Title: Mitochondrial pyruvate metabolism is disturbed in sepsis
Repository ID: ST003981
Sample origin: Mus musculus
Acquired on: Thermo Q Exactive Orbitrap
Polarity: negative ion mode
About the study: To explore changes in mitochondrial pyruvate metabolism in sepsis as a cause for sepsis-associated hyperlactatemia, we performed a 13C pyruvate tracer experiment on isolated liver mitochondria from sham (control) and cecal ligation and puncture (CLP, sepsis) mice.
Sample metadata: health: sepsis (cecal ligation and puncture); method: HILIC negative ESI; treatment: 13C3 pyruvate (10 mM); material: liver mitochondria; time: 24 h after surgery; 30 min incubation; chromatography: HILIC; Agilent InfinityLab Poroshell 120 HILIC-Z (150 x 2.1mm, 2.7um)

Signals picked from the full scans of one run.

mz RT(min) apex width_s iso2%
115.921 29.93 3.1e7 6 -
225.185 29.97 2.8e7 13 -
212.075 30.01 5.6e7 3 -
115.921 30.03 2.6e7 3 -
212.075 30.07 5.5e7 3 -
509.288 30.11 1.8e7 11 5
115.921 30.12 2.9e7 2 -
212.075 30.15 5.7e7 7 -
115.921 30.18 3.1e7 5 -
130.944 30.18 1.8e7 19 -
400.305 30.19 2.7e7 13 3
130.944 30.29 1.8e7 17 -
297.242 30.30 2.5e7 12 2
212.075 30.36 6.0e7 10 -
251.201 30.36 3.4e7 13 -
115.921 30.41 3.0e7 3 -
115.921 30.45 3.0e7 7 -
254.370 30.55 4.9e7 5 -
212.075 30.56 6.5e7 11 -
391.287 30.57 3.0e7 280 -
212.075 30.61 6.5e7 7 -
227.201 30.63 4.5e7 7 2
115.921 30.64 3.4e7 9 -
227.201 30.71 3.9e7 4 -
301.216 30.71 3.6e7 12 -
212.075 30.72 6.2e7 4 -
599.320 30.73 4.8e7 11 6
130.944 30.77 2.1e7 21 -
277.216 30.79 8.5e7 13 -
130.944 30.89 2.0e7 5 -
115.921 30.94 3.6e7 2 -
130.944 30.95 2.0e7 3 -
115.921 30.96 3.6e7 3 -
253.216 30.97 2.2e8 10 1
130.944 31.01 2.2e7 3 -
212.075 31.04 6.7e7 13 -
327.231 31.04 2.0e8 2 -
212.075 31.07 6.4e7 2 -
130.944 31.08 2.3e7 6 -
327.231 31.10 4.8e8 12 -
115.921 31.10 4.0e7 2 -
655.473 31.11 2.6e7 10 11
328.234 31.13 1.2e8 12 1
427.389 31.15 1.6e7 12 4
212.075 31.20 6.7e7 7 -
303.231 31.22 4.3e8 3 -
115.921 31.22 4.8e7 3 -
279.232 31.22 2.8e7 2 -
631.473 31.24 2.2e7 8 11
130.944 31.25 2.6e7 5 -
115.921 31.30 5.3e7 8 -
303.231 31.31 8.3e8 13 2
607.473 31.33 3.5e7 11 10
583.473 31.36 4.2e7 10 8
279.231 31.37 1.4e9 8 2
212.075 31.40 7.7e7 15 -
130.944 31.40 3.3e7 16 -
771.516 31.40 2.2e7 26 -
100.934 31.40 2.1e7 138 -
115.921 31.44 5.5e7 5 -
559.473 31.44 4.4e7 11 8
115.921 31.48 5.9e7 5 -
130.944 31.54 2.8e7 13 -
115.921 31.55 5.0e7 3 -
212.075 31.58 7.2e7 10 -
438.358 31.60 2.9e7 14 -
212.075 31.71 7.2e7 6 -
329.247 31.71 4.2e7 9 -
255.232 31.72 4.9e8 3 -
329.247 31.74 4.2e7 6 3
87.045 31.74 1.9e7 116 -
130.944 31.75 2.8e7 15 -
115.921 31.79 4.9e7 8 -
255.232 31.81 1.8e9 8 1
305.247 31.81 1.6e8 13 2
511.473 31.81 6.8e7 13 6
212.075 31.82 7.2e7 7 -
115.921 31.84 5.2e7 4 -
306.250 31.85 3.1e7 8 -
115.921 31.97 5.0e7 5 -
212.075 31.99 7.4e7 8 -
282.251 32.00 3.5e7 3 -
212.075 32.04 7.4e7 4 -
115.921 32.05 4.5e7 2 -
130.944 32.05 2.7e7 7 -
281.247 32.11 1.0e9 7 2
563.504 32.11 4.0e7 11 8
115.921 32.16 5.1e7 15 -
212.075 32.18 7.5e7 7 -
212.075 32.23 7.4e7 3 -
331.262 32.26 1.9e7 13 4
130.944 32.32 2.3e7 15 -
115.921 32.37 4.0e7 5 -
212.075 32.39 7.4e7 8 -
212.075 32.46 7.5e7 5 -
115.921 32.47 3.9e7 10 -
269.247 32.47 2.1e7 15 -
857.515 32.51 1.8e7 30 -
307.263 32.53 5.9e7 10 2
130.944 32.58 2.2e7 6 -
